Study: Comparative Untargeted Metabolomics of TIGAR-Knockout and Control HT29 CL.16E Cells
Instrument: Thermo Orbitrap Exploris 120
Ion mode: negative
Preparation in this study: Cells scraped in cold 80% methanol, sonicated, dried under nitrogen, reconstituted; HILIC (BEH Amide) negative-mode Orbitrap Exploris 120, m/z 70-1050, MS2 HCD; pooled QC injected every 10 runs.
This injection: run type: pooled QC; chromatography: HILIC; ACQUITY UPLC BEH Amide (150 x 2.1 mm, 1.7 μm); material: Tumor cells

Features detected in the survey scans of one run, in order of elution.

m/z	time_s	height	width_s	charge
146.9084	2	4.1e6	1	-
223.7983	2	3.7e6	2	-
139.9989	2	2.5e6	1	-
155.8742	2	2.4e6	1	-
225.7959	2	2.1e6	2	-
246.8047	2	1.8e6	1	-
244.8069	2	1.5e6	1	-
135.0200	2	4.7e5	1	-
227.7936	2	4.5e5	2	-
166.0145	2	3.3e6	1	-
216.8304	2	3.0e6	1	-
294.7999	2	2.6e6	1	-
207.8653	2	2.5e6	1	-
221.8005	2	2.4e6	2	-
303.7655	2	2.1e6	1	-
235.8410	2	1.7e6	1	-
237.8393	2	1.5e6	1	-
138.0197	2	1.4e6	1	-
163.0149	2	1.4e6	1	-
305.7634	2	1.3e6	1	-
301.7675	2	1.2e6	1	-
127.8973	2	1.2e6	1	-
87.0087	2	1.1e6	1	-
312.7312	2	8.9e5	1	-
233.0204	2	8.6e5	1	-
180.0302	2	7.9e5	1	-
181.0255	2	7.8e5	1	-
129.0557	2	7.7e5	1	-
205.0255	2	6.9e5	1	-
153.0306	2	6.5e5	1	-
314.7290	2	6.5e5	1	-
154.0146	2	6.5e5	1	-
218.8281	2	5.6e5	1	-
165.0305	2	5.3e5	1	-
189.0305	2	5.2e5	1	-
161.0356	2	4.7e5	1	-
310.7333	2	4.6e5	1	-
164.0353	2	4.1e5	1	-
89.0244	2	2.3e6	1	-
128.0353	2	1.4e6	1	-
